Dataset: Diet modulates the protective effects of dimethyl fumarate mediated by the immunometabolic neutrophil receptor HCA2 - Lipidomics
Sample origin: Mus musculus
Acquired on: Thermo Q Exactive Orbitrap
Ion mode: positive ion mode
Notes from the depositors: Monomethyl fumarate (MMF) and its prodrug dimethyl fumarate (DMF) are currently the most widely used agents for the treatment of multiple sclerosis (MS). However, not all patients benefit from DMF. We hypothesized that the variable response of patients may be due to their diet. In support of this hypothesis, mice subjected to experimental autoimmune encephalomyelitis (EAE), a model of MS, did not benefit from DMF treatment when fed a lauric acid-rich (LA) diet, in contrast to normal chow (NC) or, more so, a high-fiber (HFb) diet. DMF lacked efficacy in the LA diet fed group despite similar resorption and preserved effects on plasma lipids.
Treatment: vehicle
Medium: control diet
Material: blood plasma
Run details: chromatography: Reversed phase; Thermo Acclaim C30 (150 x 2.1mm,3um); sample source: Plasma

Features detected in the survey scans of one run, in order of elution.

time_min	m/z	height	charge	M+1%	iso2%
22.33	675.6061	2.9e6	1	51	-
22.33	607.6034	1.9e6	1	43	-
22.33	880.8712	1.9e6	1	61	-
22.33	673.6513	1.8e6	1	48	-
22.33	932.9034	1.8e6	1	59	-
22.33	862.8609	1.5e6	1	56	20
22.33	888.8768	1.4e6	1	63	-
22.33	885.8270	1.4e6	1	51	-
22.33	1092.9916	8.5e5	1	76	-
22.33	1054.9766	8.0e5	1	75	-
22.33	937.8589	6.9e5	1	85	-
22.33	897.7777	4.6e5	-	-	-
22.33	1001.8874	4.5e5	1	64	-
22.33	1348.1908	4.2e5	1	78	-
22.33	914.8942	3.7e5	-	-	-
22.33	946.7897	3.6e5	-	-	-
22.33	921.7798	3.4e5	-	-	-
22.33	339.1551	2.1e5	-	-	-
22.38	976.9284	5.7e6	1	66	23
22.38	950.9140	5.4e6	1	64	23
22.38	1002.9447	3.3e6	1	72	-
22.38	1028.9602	1.7e6	1	79	-
22.38	1080.9943	1.6e6	1	70	-
22.38	1342.2392	1.4e6	1	106	63
22.38	981.8842	1.4e6	1	66	23
22.38	1338.2871	1.2e6	-	-	-
22.38	836.8457	7.8e5	1	68	-
22.38	867.8155	7.0e5	1	59	-
22.38	1994.8499	6.1e5	1	116	-
22.38	893.8325	5.3e5	-	-	-
22.38	1033.9156	4.0e5	1	61	-
22.38	1562.3420	1.9e5	-	-	-
22.42	920.9042	8.2e6	1	66	20
22.42	925.8591	6.3e6	1	62	21
22.42	647.6358	5.4e6	1	47	-
22.42	972.9348	3.0e6	1	68	-
22.42	977.8899	1.4e6	1	65	-
22.42	955.8684	1.3e6	1	63	-
22.42	1007.9007	1.1e6	1	61	-
22.42	675.6663	1.0e6	1	45	-
22.42	1510.3094	8.6e5	1	59	-
22.42	1484.2956	7.2e5	1	49	-
22.42	1119.0098	5.7e5	1	63	-
22.42	841.8004	5.2e5	-	-	-
22.42	1458.2788	3.6e5	-	-	-
22.42	1514.2596	3.4e5	1	106	-
22.42	606.5559	2.3e5	-	-	-
22.47	621.6203	9.4e6	1	46	10
22.47	894.8892	6.5e6	1	62	21
22.47	946.9197	6.2e6	1	64	24
22.47	899.8440	5.5e6	1	59	20
22.47	951.8748	3.4e6	1	64	26
22.47	649.6505	2.2e6	1	45	-
22.47	1068.9945	2.0e6	1	76	-
22.47	1536.3261	4.9e5	1	48	-
22.47	876.8757	4.9e5	-	-	-
22.47	1107.0089	4.8e5	1	65	-
22.47	580.5399	3.9e5	-	-	-
22.47	902.8900	3.6e5	-	-	-
22.47	1489.2513	2.9e5	1	55	-
22.47	871.7630	2.7e5	-	-	-
22.47	947.7938	2.5e5	-	-	-
22.52	990.9466	5.5e6	1	67	25
22.52	1095.0101	3.9e6	1	82	-
22.52	1042.9782	2.6e6	1	69	-
22.52	995.9019	1.7e6	1	66	24
22.52	1047.9333	7.8e5	1	62	-
22.52	1073.9501	5.0e5	1	68	-
22.52	881.8333	2.8e5	-	-	-
22.52	925.7312	2.3e5	1	71	-
22.57	964.9317	4.0e6	1	65	23
22.57	1016.9624	3.1e6	1	70	-
22.57	969.8872	1.3e6	-	-	-
22.57	1099.9657	1.3e6	1	77	-
22.57	1021.9183	1.0e6	1	66	-
22.57	661.6504	4.2e5	-	-	-
22.57	1145.0260	3.9e5	1	71	-
22.57	971.8907	3.0e5	1	38	-
22.57	1281.0806	2.7e5	1	75	-
22.57	855.8168	1.9e5	-	-	-
22.61	934.9212	8.2e5	1	67	-
22.61	939.8760	7.9e5	1	60	18
22.61	1171.0424	5.8e5	1	84	-
22.61	901.7317	3.2e5	-	-	-
22.61	1133.0254	2.6e5	-	-	-
22.63	1331.2568	1.8e6	1	107	56
22.63	1083.0112	1.3e6	1	78	-
22.63	913.8611	8.7e5	1	64	-
22.63	1121.0257	8.0e5	1	77	-
22.63	635.6368	7.9e5	1	51	-
22.63	908.9058	7.8e5	1	66	22
22.63	1061.9499	5.5e5	1	72	-
22.63	960.9376	5.0e5	1	65	-
22.63	1087.9662	4.5e5	1	72	-
22.63	1336.2097	3.9e5	-	-	-
22.63	965.8918	3.4e5	1	63	-
22.63	1125.9815	3.0e5	1	77	-
22.63	1338.2157	2.6e5	-	-	-
22.63	916.9100	1.9e5	-	-	-
22.67	1056.9950	1.6e6	1	73	-
